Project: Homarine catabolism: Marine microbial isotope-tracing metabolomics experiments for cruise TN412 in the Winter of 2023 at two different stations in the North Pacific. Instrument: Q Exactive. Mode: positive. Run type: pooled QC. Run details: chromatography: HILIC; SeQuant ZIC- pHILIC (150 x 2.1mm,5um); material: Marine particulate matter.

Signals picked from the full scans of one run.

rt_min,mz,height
12.22,190.050,2.4e4
12.22,195.023,2.4e4
12.24,133.061,2.1e5
12.24,215.064,7.0e4
12.24,387.075,4.0e4
12.24,387.088,3.3e4
12.24,125.045,3.2e4
12.25,325.113,3.6e4
12.25,111.092,3.3e4
12.25,155.043,3.3e4
12.25,240.022,2.7e4
12.27,91.055,1.3e5
12.27,95.044,3.8e4
12.29,75.056,1.6e5
12.30,266.124,4.0e4
12.30,72.045,3.1e4
12.30,165.114,3.0e4
12.30,73.077,2.8e4
12.30,167.034,2.6e4
12.30,218.139,2.5e4
12.32,239.022,4.9e4
12.32,150.027,3.6e4
12.32,168.044,3.3e4
12.32,121.973,2.9e4
12.33,179.997,3.3e4
12.33,221.024,3.2e4
12.33,239.985,2.9e4
12.33,82.066,2.7e4
12.33,343.296,2.4e4
12.35,84.012,6.5e4
12.35,144.928,5.0e4
12.35,178.123,3.8e4
12.35,78.956,3.2e4
12.35,220.920,2.8e4
12.36,91.055,1.2e5
12.36,120.973,1.2e5
12.36,95.050,9.3e4
12.36,87.045,5.4e4
12.36,202.918,3.8e4
12.36,236.953,2.9e4
12.38,128.954,1.5e5
12.38,186.944,1.1e5
12.38,339.264,4.7e4
12.38,274.057,4.3e4
12.38,215.089,3.5e4
12.38,222.953,2.9e4
12.39,62.983,5.9e4
12.39,60.058,4.7e4
12.41,238.988,3.1e4
12.42,140.004,6.2e4
12.42,213.094,2.7e4
12.42,244.935,2.4e4
12.44,348.071,1.4e5
12.44,212.074,7.4e4
12.44,88.040,7.1e4
12.44,237.987,6.3e4
12.44,313.143,3.5e4
12.44,178.963,3.1e4
12.44,305.171,3.0e4
12.44,112.421,2.6e4
12.44,310.311,2.6e4
12.46,163.033,3.4e4
12.49,210.097,3.0e4
12.49,142.055,2.6e4
12.50,195.975,4.2e4
12.50,130.087,2.7e4
12.52,168.012,6.4e4
12.52,189.994,4.8e4
12.52,237.019,3.8e4
12.52,198.008,2.7e4
12.52,231.983,2.4e4
12.53,150.014,4.5e4
12.53,238.052,4.2e4
12.53,249.018,2.9e4
12.55,169.046,5.2e4
12.57,210.073,3.7e4
12.58,118.062,1.3e5
12.58,180.062,1.2e5
12.58,225.043,6.1e4
12.58,177.994,4.9e4
12.58,131.118,4.4e4
12.58,179.028,4.2e4
12.60,190.071,7.3e4
12.60,268.250,3.3e4
12.60,77.039,3.3e4
12.61,216.063,8.9e4
12.66,98.072,2.3e5
12.66,285.145,1.3e5
12.66,175.072,1.3e5
12.66,238.045,4.3e4
12.67,85.042,8.2e4
12.67,128.082,2.6e4
12.71,246.156,7.3e4
12.71,285.646,4.9e4
12.71,274.140,3.0e4
12.71,366.109,2.5e4
12.72,86.061,1.4e5
12.72,236.113,6.7e4
12.72,308.116,5.9e4
12.72,168.079,4.4e4
12.72,235.036,3.5e4
12.72,217.070,3.4e4
12.72,252.108,3.2e4
12.72,215.089,3.2e4
12.72,261.121,2.5e4
12.74,232.004,1.0e5
12.74,95.050,9.4e4
12.74,292.063,6.3e4
12.74,186.016,5.5e4
12.74,235.081,4.3e4
12.74,213.054,4.0e4
12.74,116.071,4.0e4
12.74,207.999,3.7e4
12.74,234.041,3.1e4
12.74,333.061,2.8e4
12.75,135.067,2.2e5
12.75,317.083,1.8e5
12.75,252.083,1.4e5
12.75,323.097,5.2e4
12.75,236.073,3.6e4
12.75,361.047,3.4e4
12.75,257.153,2.9e4
12.75,94.546,2.8e4
12.75,209.069,2.6e4
12.77,88.058,2.2e5
12.77,152.074,1.6e5
12.77,339.065,1.2e5
12.77,107.066,6.1e4
12.77,133.060,5.7e4
12.77,135.061,5.6e4
12.77,214.059,5.2e4
12.77,218.150,4.9e4
12.77,165.051,4.1e4
12.77,252.048,3.8e4
12.77,87.055,3.5e4
12.77,270.149,3.2e4
12.78,151.071,2.3e5
12.78,131.047,2.3e5
12.78,233.039,2.3e5
12.78,192.024,2.0e5
12.78,152.068,1.9e5
12.78,85.042,1.9e5
12.78,198.085,1.2e5
12.78,170.043,1.1e5
12.78,87.049,5.8e4
12.78,134.064,4.9e4
12.78,171.077,4.8e4
12.78,106.069,4.6e4
12.78,88.052,4.2e4
12.78,381.080,4.1e4
12.78,142.086,3.9e4
12.78,131.034,3.3e4
12.78,193.095,3.3e4
12.78,177.100,3.3e4
12.78,345.079,3.2e4
12.78,115.087,3.0e4
12.78,85.029,2.9e4
12.78,226.180,2.8e4
12.78,198.038,2.8e4
12.80,211.057,2.2e5
12.80,161.129,1.3e5
12.80,399.145,1.1e5
12.80,227.034,7.8e4
12.80,398.041,7.7e4
12.80,229.067,6.5e4
12.80,113.071,6.0e4
12.80,276.167,5.1e4
12.80,103.052,5.1e4
12.80,134.057,4.5e4
12.80,214.006,4.0e4
12.80,239.052,3.9e4
12.80,91.042,3.2e4
12.80,318.080,3.1e4
12.80,112.421,2.9e4
12.80,251.055,2.8e4
12.80,361.035,2.6e4
12.82,259.031,1.4e5
12.83,99.056,8.7e4
12.83,357.027,3.6e4
12.83,142.123,2.4e4
12.85,291.029,5.9e4
12.88,142.055,2.5e4
12.91,86.097,1.9e5
12.93,75.056,1.6e5
12.93,336.096,1.1e5
12.93,341.051,5.4e4
12.93,64.017,3.7e4
12.93,363.021,2.5e4
12.94,162.076,1.6e5
12.94,168.029,5.6e4
12.94,144.066,5.6e4
12.96,98.097,8.0e4
12.97,219.098,2.7e4
13.02,164.136,2.5e4
13.04,197.041,6.1e4
13.04,88.040,6.0e4
13.04,217.989,5.3e4
13.04,229.119,3.1e4
13.05,360.150,8.0e4
13.05,178.009,5.2e4
13.05,116.035,3.0e4
13.05,74.024,2.7e4
13.07,219.023,9.7e4
13.07,135.042,4.5e4
13.07,278.047,2.7e4
13.07,139.055,2.4e4
13.08,277.014,3.8e4
13.08,196.076,2.6e4
13.10,238.068,3.4e4
13.10,181.122,2.7e4
13.15,112.051,3.9e4
13.18,60.058,4.3e4
13.18,204.942,2.8e4
13.18,121.973,2.7e4
13.19,112.051,5.5e4
13.19,275.135,3.3e4
13.21,277.199,1.0e5
13.21,247.129,6.0e4
13.21,201.035,2.8e4
13.23,98.072,2.0e5
13.23,253.965,2.4e4
13.24,173.993,2.8e4
13.32,76.076,5.3e4
13.32,195.123,2.7e4
13.32,195.003,2.4e4
13.34,98.985,5.3e4
13.34,60.058,4.3e4
13.35,173.021,2.6e4
13.37,233.113,6.9e4
13.38,95.050,9.9e4
13.38,101.026,4.1e4
13.38,63.064,2.6e4
13.42,223.056,5.4e4
13.42,198.008,3.7e4
13.42,340.348,2.4e4
13.43,222.023,7.5e4
13.43,96.081,7.1e4
13.43,60.058,4.1e4
13.43,112.051,3.2e4
13.43,244.004,2.5e4
13.45,129.077,3.5e4
13.46,325.043,2.9e4
13.46,136.946,2.6e4
13.48,84.012,6.4e4
13.53,112.051,3.0e4
13.54,60.058,4.3e4
13.57,225.021,7.9e4
13.57,144.928,6.2e4
13.59,215.089,3.6e4
13.59,170.012,2.5e4
13.62,232.141,3.4e4
13.62,126.042,3.0e4
13.63,160.023,3.0e4
13.67,97.040,5.2e4
13.67,96.056,4.8e4
13.67,78.956,3.7e4
13.67,101.071,3.7e4
13.68,112.062,2.0e5
13.68,152.055,1.5e5
13.68,70.066,8.4e4
13.68,275.091,7.9e4
13.68,96.045,6.2e4
13.68,111.067,4.7e4
13.68,157.011,4.2e4
13.68,84.056,2.9e4
13.68,123.056,2.8e4
13.68,85.052,2.7e4
13.68,137.057,2.6e4
13.70,72.082,1.5e5
13.70,216.095,4.0e4
13.70,135.029,3.6e4
13.70,97.051,3.0e4
13.70,159.022,2.5e4
13.70,70.041,2.4e4
13.73,93.022,9.9e4
13.74,124.004,4.9e4
13.74,139.123,4.7e4
13.74,318.112,4.1e4
13.74,112.051,2.8e4
13.76,60.058,3.7e4
13.77,143.049,8.4e4
13.77,152.128,2.4e4
13.79,237.987,8.8e4
13.79,202.918,4.3e4
13.81,199.042,6.8e4
13.82,197.009,1.1e5
13.82,116.002,4.0e4
13.82,396.037,3.3e4
13.82,137.980,3.3e4
13.84,81.045,6.2e4
13.84,274.057,4.9e4
13.85,239.985,4.1e4
13.85,522.203,3.5e4
13.85,193.002,2.7e4
13.87,98.072,2.2e5
13.87,339.345,1.5e5
13.87,95.050,1.2e5
13.87,259.148,5.8e4
13.87,154.948,4.9e4
13.87,190.071,2.5e4
13.87,212.938,2.4e4
13.88,118.035,3.5e4
13.88,284.927,2.7e4
13.90,216.095,3.9e4
13.90,268.993,2.7e4
13.91,69.045,2.5e4
13.93,84.012,6.7e4
13.95,83.015,5.1e4
13.95,60.058,4.1e4
13.95,105.045,2.7e4
13.95,128.082,2.7e4
13.96,203.053,1.1e5
13.96,114.956,3.9e4
13.96,77.039,3.7e4
13.96,243.033,3.5e4
13.96,104.107,3.0e4
13.96,285.093,3.0e4
13.96,190.957,2.9e4
13.98,77.039,4.0e4
13.98,112.051,3.0e4
13.99,215.089,3.7e4
14.01,267.977,2.9e4
14.04,92.071,2.4e4
14.06,80.980,2.4e4
14.09,220.133,5.4e4
14.09,355.368,2.6e4
14.10,113.108,8.4e4
14.10,142.061,5.5e4
14.10,60.058,3.8e4
14.10,102.128,3.5e4
14.10,220.007,2.6e4
14.10,314.998,2.4e4
14.17,115.965,3.5e4
14.18,140.004,6.9e4
14.18,102.022,4.2e4
14.18,238.988,3.9e4
14.20,178.963,4.0e4
14.22,162.929,5.5e4
14.22,303.959,2.9e4
14.23,158.015,6.7e4
14.25,226.937,3.3e4
14.25,202.922,2.9e4
14.26,188.942,2.5e4
14.26,338.057,2.5e4
14.28,87.092,4.0e4
14.28,259.009,3.3e4
14.29,60.058,4.1e4
14.31,183.029,9.5e4
14.31,219.990,6.4e4
14.31,313.000,6.0e4
14.31,181.122,2.5e4
14.32,120.973,1.6e5
14.32,239.022,7.5e4
14.32,244.935,5.2e4
14.32,219.005,3.6e4
14.32,400.244,3.2e4
14.32,255.019,2.4e4
14.34,128.954,2.0e5
14.34,288.944,3.1e4
14.36,236.954,5.1e4
14.37,220.920,5.8e4
14.37,159.031,3.9e4
14.37,102.022,3.9e4
14.39,122.970,3.1e4
14.39,151.097,2.6e4
14.40,179.997,3.7e4
14.40,241.019,3.6e4
14.40,200.983,2.6e4
14.42,98.072,2.2e5
14.42,164.128,4.1e4
14.43,186.944,1.4e5
14.43,60.058,3.6e4
14.45,272.970,1.7e5
14.45,269.011,4.3e4
14.45,231.983,4.1e4
14.45,222.953,3.8e4
14.46,403.135,4.5e4
14.48,156.991,2.9e4
14.48,178.986,2.9e4
14.48,123.056,2.8e4
14.51,223.987,4.5e4
14.53,77.039,2.8e4
14.56,102.092,1.5e5
14.56,60.058,4.2e4
14.56,261.947,3.0e4
14.57,155.982,1.2e5
14.57,96.081,5.4e4
14.61,142.052,8.6e4
14.61,124.051,3.5e4
14.62,99.056,6.9e4
14.62,81.045,6.3e4
14.62,75.100,4.9e4
14.62,336.326,3.1e4
14.64,119.040,2.5e4
14.65,123.007,4.5e4
14.67,161.096,5.3e4
14.67,226.022,2.4e4
14.70,163.033,3.7e4
14.70,180.045,3.7e4
14.71,95.044,3.8e4
